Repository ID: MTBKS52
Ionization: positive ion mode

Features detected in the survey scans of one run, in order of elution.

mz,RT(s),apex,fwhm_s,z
100.511,329,1.6e1,8,-
129.036,329,1.3e1,5,-
112.971,330,5.4e0,7,-
141.963,331,5.6e1,5,-
128.947,331,2.6e1,3,-
110.021,331,3.2e1,3,-
155.000,332,1.7e1,7,-
119.055,332,9.0e0,14,-
715.177,333,2.7e1,4,-
199.983,333,8.1e0,6,-
115.979,333,7.2e0,4,-
111.516,334,1.5e1,3,-
130.007,334,1.1e1,5,-
182.985,334,2.6e1,6,-
156.958,335,8.3e0,4,-
112.020,335,4.5e1,4,-
113.964,336,4.4e1,12,-
100.511,336,1.0e1,4,-
114.974,337,9.1e0,6,-
139.985,337,1.1e1,6,-
719.234,338,7.8e1,4,-
800.272,339,5.1e0,3,-
130.969,339,9.4e1,4,-
154.983,340,2.6e1,4,-
182.978,341,2.3e1,5,-
156.964,342,1.2e1,4,-
742.199,342,3.1e1,3,-
149.950,342,2.2e1,4,-
141.964,344,5.7e1,9,-
249.031,346,6.1e0,5,-
182.982,346,2.7e1,3,-
151.963,347,1.1e1,5,-
158.006,348,3.2e1,6,-
186.962,349,8.0e1,8,-
113.024,349,6.1e0,4,-
102.517,349,1.0e1,4,-
102.016,350,1.3e1,8,-
111.980,350,1.2e1,3,-
112.960,351,9.7e0,5,-
143.051,351,8.9e0,6,-
149.954,352,2.1e1,4,-
128.955,352,3.8e1,4,-
100.505,356,1.4e1,6,-
112.015,356,4.4e1,10,-
156.969,356,2.0e1,3,-
115.964,356,9.1e0,9,-
154.984,357,1.5e1,5,-
689.178,357,1.1e1,3,-
131.968,358,6.1e0,7,-
201.011,358,1.4e1,7,-
113.966,359,4.5e1,20,-
111.977,359,1.2e1,3,-
151.950,360,1.0e1,4,-
112.019,361,4.8e1,6,-
102.029,362,9.9e0,5,-
141.963,362,6.1e1,7,-
171.993,363,2.8e1,5,-
159.957,363,2.1e1,5,-
807.351,363,1.7e1,4,-
114.962,363,1.0e1,4,-
112.961,363,9.5e0,5,-
139.023,363,9.2e0,4,-
159.986,363,8.1e0,5,-
111.981,365,1.5e1,4,-
142.961,366,1.2e1,5,-
156.959,366,1.7e1,7,-
224.001,367,6.6e0,3,-
158.000,367,3.3e1,7,-
100.500,367,8.6e0,3,-
110.018,368,3.0e1,5,-
149.959,368,2.2e1,12,-
156.982,369,1.9e1,5,-
171.997,369,2.4e1,4,-
184.987,370,2.5e1,5,-
156.955,371,1.6e1,4,-
200.000,371,1.2e1,5,-
157.026,371,8.1e0,3,-
141.960,372,5.4e1,10,-
113.966,372,4.7e1,4,-
125.974,373,7.1e0,4,-
110.020,374,3.8e1,6,-
289.204,375,3.2e1,4,-
111.520,375,1.6e1,4,-
187.962,375,1.2e1,5,-
100.009,375,5.1e0,5,-
140.986,376,1.5e1,8,-
182.976,376,3.1e1,5,-
282.911,377,9.1e0,4,-
142.963,377,7.9e0,4,-
139.022,377,1.6e1,5,-
100.009,377,5.1e0,5,-
111.981,378,1.7e1,7,-
112.506,378,3.3e0,3,-
481.302,379,1.8e1,3,-
113.968,380,4.3e1,9,-
113.965,381,3.9e1,6,-
112.020,381,4.3e1,3,-
670.172,381,7.1e0,4,-
158.002,382,2.7e1,4,-
223.992,382,1.3e1,3,-
169.976,383,1.9e1,6,-
111.520,384,1.7e1,6,-
143.969,385,1.8e1,3,-
102.020,385,1.1e1,5,-
159.986,386,1.1e1,6,-
112.524,386,1.0e1,3,-
156.968,387,2.5e1,8,-
111.520,388,1.8e1,4,-
139.019,388,1.2e1,2,-
158.010,389,2.7e1,7,-
112.516,389,8.9e0,6,-
113.966,390,4.7e1,5,-
112.013,390,4.3e1,8,-
286.895,390,8.1e0,3,-
169.970,390,1.2e1,5,-
101.058,390,8.1e0,3,-
148.970,390,4.1e0,4,-
147.980,391,7.1e0,5,-
115.963,392,8.5e0,7,-
140.997,393,9.2e0,8,-
241.888,394,2.2e1,6,-
563.275,394,6.3e0,4,-
182.969,395,2.7e1,4,-
111.523,396,2.3e1,5,-
149.962,398,1.8e1,4,-
114.996,398,5.4e0,5,-
803.241,398,5.1e0,4,-
141.963,399,5.9e1,7,-
128.958,399,4.8e1,5,-
182.986,399,3.1e1,5,-
102.010,400,6.8e0,4,-
100.510,401,2.2e1,4,-
111.525,402,2.1e1,5,-
102.094,402,7.1e0,8,-
745.383,402,3.0e0,5,-
127.967,402,9.1e0,4,-
102.509,402,4.7e0,5,-
113.019,403,1.4e1,4,-
139.991,403,1.3e1,4,-
139.024,403,1.1e1,5,-
151.946,403,1.0e1,5,-
112.018,403,5.8e1,15,-
114.976,403,1.1e1,4,-
137.988,403,5.1e0,4,-
130.004,404,1.3e1,6,-
128.953,405,4.1e1,6,-
171.994,405,3.4e1,5,-
172.983,405,1.3e1,7,-
172.955,406,5.1e0,3,-
149.951,406,1.3e1,4,-
100.013,406,8.1e0,8,-
285.184,407,9.8e0,4,-
114.970,408,9.8e0,7,-
141.961,409,5.4e1,4,-
110.021,409,4.6e1,16,-
149.978,409,1.1e1,4,-
117.952,409,8.2e0,4,-
139.023,409,1.5e1,4,-
155.971,409,6.1e0,5,-
200.005,410,1.8e1,3,-
149.945,410,1.6e1,4,-
102.006,410,6.1e0,5,-
165.071,410,6.1e0,5,-
100.517,411,1.8e1,5,-
236.952,411,1.4e1,5,-
201.008,411,1.4e1,6,-
112.965,412,1.3e1,6,-
113.966,412,4.7e1,18,-
139.033,414,1.1e1,5,-
100.023,414,4.1e0,5,-
111.982,414,1.2e1,4,-
113.016,415,1.4e1,4,-
166.002,415,7.1e0,5,-
201.012,416,1.7e1,3,-
129.036,416,1.1e1,5,-
142.989,417,5.1e0,4,-
243.884,417,8.1e0,4,-
112.017,418,6.4e1,6,-
112.958,418,1.1e1,6,-
169.984,419,2.7e1,8,-
176.957,419,8.1e0,3,-
149.951,420,2.0e1,4,-
115.961,420,1.1e1,5,-
143.042,421,5.7e0,3,-
144.994,421,5.1e0,6,-
102.505,425,5.1e0,3,-
127.960,425,7.1e0,2,-
114.973,426,2.2e1,7,-
158.003,427,3.9e1,5,-
159.968,427,3.0e1,3,-
131.983,427,8.1e0,3,-
115.957,428,4.8e0,4,-
112.520,429,1.3e1,6,-
286.885,429,9.1e0,3,-
100.505,429,1.8e1,9,-
182.995,430,2.4e1,4,-
163.034,430,1.3e1,4,-
170.977,430,3.6e0,5,-
145.956,431,1.1e1,4,-
172.003,431,2.9e1,3,-
200.991,431,1.1e1,5,-
101.045,431,6.1e0,4,-
113.967,432,4.7e1,11,-
158.010,432,3.3e1,4,-
154.998,433,2.7e1,6,-
185.986,433,1.0e1,3,-
102.016,433,9.8e0,3,-
1461.902,433,3.0e0,4,-
125.983,434,8.1e0,4,-
172.985,435,1.3e1,5,-
112.515,435,1.3e1,5,-
160.976,436,4.6e0,5,-
171.153,436,6.1e0,5,-
111.517,437,1.8e1,4,-
111.984,437,1.7e1,5,-
112.961,437,1.0e1,5,-
142.973,437,9.8e0,8,-
182.993,439,3.1e1,4,-
113.966,440,5.0e1,14,-
169.982,440,2.0e1,4,-
126.967,440,1.2e1,3,-
100.021,440,7.1e0,4,-
156.987,440,1.5e1,5,-
137.968,440,6.9e0,6,-
111.977,441,1.3e1,10,-
128.956,442,4.7e1,6,-
154.995,442,2.7e1,13,-
141.965,443,7.0e1,11,-
100.509,443,2.1e1,10,-
113.969,444,5.0e1,5,-
110.525,444,6.6e0,4,-
231.039,445,1.3e1,4,-
183.990,447,6.0e0,5,-
100.510,448,2.1e1,8,-
110.020,449,5.3e1,40,-
156.980,449,2.5e1,7,-
139.993,449,1.8e1,6,-
110.523,449,9.1e0,3,-
112.960,450,1.3e1,5,-
171.997,451,3.3e1,5,-
147.119,451,1.5e1,4,-
114.969,451,1.0e1,4,-
147.967,452,9.1e0,6,-
112.018,453,6.9e1,30,-
258.926,454,9.1e0,3,-
114.973,455,8.6e0,4,-
141.965,456,7.1e1,9,-
159.969,456,2.8e1,5,-
130.012,456,1.5e1,4,-
112.511,456,1.1e1,4,-
117.931,456,7.1e0,3,-
112.016,457,6.7e1,8,-
139.026,457,1.9e1,5,-
113.021,457,1.3e1,7,-
153.981,457,9.1e0,4,-
102.506,457,4.1e0,5,-
128.956,458,4.8e1,8,-
112.955,458,1.1e1,6,-
158.005,459,2.8e1,7,-
145.967,459,7.5e0,6,-
535.295,460,2.5e1,6,-
199.981,460,1.1e1,5,-
137.133,460,9.1e0,4,-
111.517,461,1.7e1,4,-
309.098,461,4.9e1,3,-
197.156,462,9.0e1,6,-
110.020,462,4.8e1,11,-
113.965,463,4.8e1,3,-
156.976,463,2.7e1,4,-
112.521,463,1.5e1,3,-
154.999,463,2.4e1,5,-
117.936,464,7.8e0,7,-
101.047,464,6.9e0,3,-
301.872,464,5.1e0,4,-
144.980,466,9.1e0,3,-
157.038,466,7.7e0,3,-
187.951,467,7.2e0,6,-
111.519,468,2.6e1,6,-
171.995,468,3.1e1,8,-
258.880,469,1.7e1,5,-
131.967,469,1.3e1,5,-
304.907,469,8.1e0,4,-
128.955,470,5.1e1,3,-
169.978,470,2.1e1,3,-
139.972,470,1.1e1,4,-
101.044,470,7.1e0,4,-
241.872,471,1.8e1,5,-
127.974,471,6.1e0,6,-
112.017,471,7.2e1,5,-
139.999,471,1.0e1,4,-
113.027,472,1.0e1,5,-
149.960,473,1.9e1,9,-
113.006,473,9.3e0,4,-
143.043,473,7.1e0,2,-
141.966,474,6.6e1,5,-
608.327,475,1.6e1,4,-
112.019,475,8.0e1,4,-
531.283,475,1.2e1,3,-
113.967,476,4.7e1,22,-
110.526,476,8.5e0,9,-
117.935,476,1.1e1,3,-
111.523,477,2.1e1,11,-
567.315,477,8.7e1,8,-
100.507,479,2.5e1,5,-
185.984,479,8.1e0,6,-
159.972,481,3.1e1,4,-
153.981,481,1.7e1,8,-
111.984,481,1.5e1,5,-
680.344,481,3.0e0,4,-
141.953,482,3.9e1,5,-
113.016,482,1.4e1,4,-
112.513,483,1.4e1,4,-
128.956,484,5.6e1,14,-
117.954,484,6.3e0,6,-
101.047,484,7.1e0,3,-
114.977,485,1.1e1,4,-
304.878,486,6.1e0,4,-
178.980,486,5.1e0,4,-
234.957,487,1.0e1,4,-
142.966,488,1.2e1,4,-
143.960,489,2.1e1,3,-
111.983,489,1.4e1,4,-
112.517,490,1.7e1,13,-
117.928,491,6.1e0,4,-
182.986,491,3.6e1,4,-
158.006,491,2.6e1,6,-
149.955,492,2.0e1,5,-
169.974,492,1.4e1,4,-
111.977,492,1.3e1,3,-
101.506,492,5.1e0,5,-
110.018,492,4.7e1,4,-
130.012,492,1.8e1,6,-
144.994,493,1.5e1,4,-
201.018,493,2.7e1,5,-
111.526,493,2.6e1,9,-
143.044,493,5.1e0,4,-
143.964,494,2.3e1,4,-
148.969,494,7.5e0,6,-
129.030,494,5.3e0,7,-
110.023,494,5.8e1,4,-
171.996,494,3.7e1,8,-
100.510,494,2.2e1,12,-
195.139,495,1.6e1,4,-
141.965,495,6.9e1,8,-
112.966,495,1.1e1,7,-
111.517,496,1.8e1,9,-
129.051,496,9.9e0,5,-
410.808,496,5.1e0,3,-
115.964,497,9.8e0,6,-
147.963,498,9.8e0,5,-
101.074,498,1.4e1,5,-
114.973,500,1.1e1,8,-
313.922,500,1.1e1,4,-
176.990,500,8.1e0,3,-
129.025,500,6.1e0,4,-
141.977,500,3.2e1,6,-
113.016,500,1.5e1,15,-
100.012,501,6.1e0,6,-
112.513,501,2.0e1,4,-
100.512,502,2.6e1,5,-
143.965,502,2.4e1,3,-
183.984,502,8.1e0,3,-
195.145,503,2.7e1,11,-
154.984,504,2.5e1,6,-
183.073,504,4.1e0,5,-
113.967,505,4.7e1,5,-
111.521,505,2.9e1,13,-
155.009,505,1.2e1,5,-
172.985,505,2.6e1,4,-
139.027,506,1.7e1,6,-
114.967,507,1.1e1,4,-
242.884,507,8.1e0,5,-
131.983,507,9.1e0,4,-
172.981,508,2.2e1,2,-
114.978,508,8.7e0,4,-
140.997,508,1.5e1,4,-
274.870,509,6.1e0,4,-
201.013,509,2.0e1,3,-
112.517,510,1.6e1,4,-
115.972,510,1.5e1,4,-
110.020,511,6.0e1,11,-
199.996,511,1.8e1,4,-
178.989,511,4.1e0,5,-
139.977,512,1.6e1,5,-
129.037,512,8.1e0,7,-
128.959,512,4.6e1,5,-
241.885,512,3.7e1,5,-
303.887,513,3.1e1,4,-
100.511,513,2.7e1,11,-
306.893,513,7.5e0,4,-
114.967,513,1.0e1,8,-
110.519,513,8.1e0,3,-
112.518,515,1.2e1,4,-
131.982,515,5.1e0,2,-
111.522,517,3.1e1,7,-
154.997,517,2.6e1,4,-
286.881,517,8.1e0,3,-
139.017,518,1.2e1,3,-
137.984,518,1.0e1,3,-
110.528,518,8.7e0,5,-
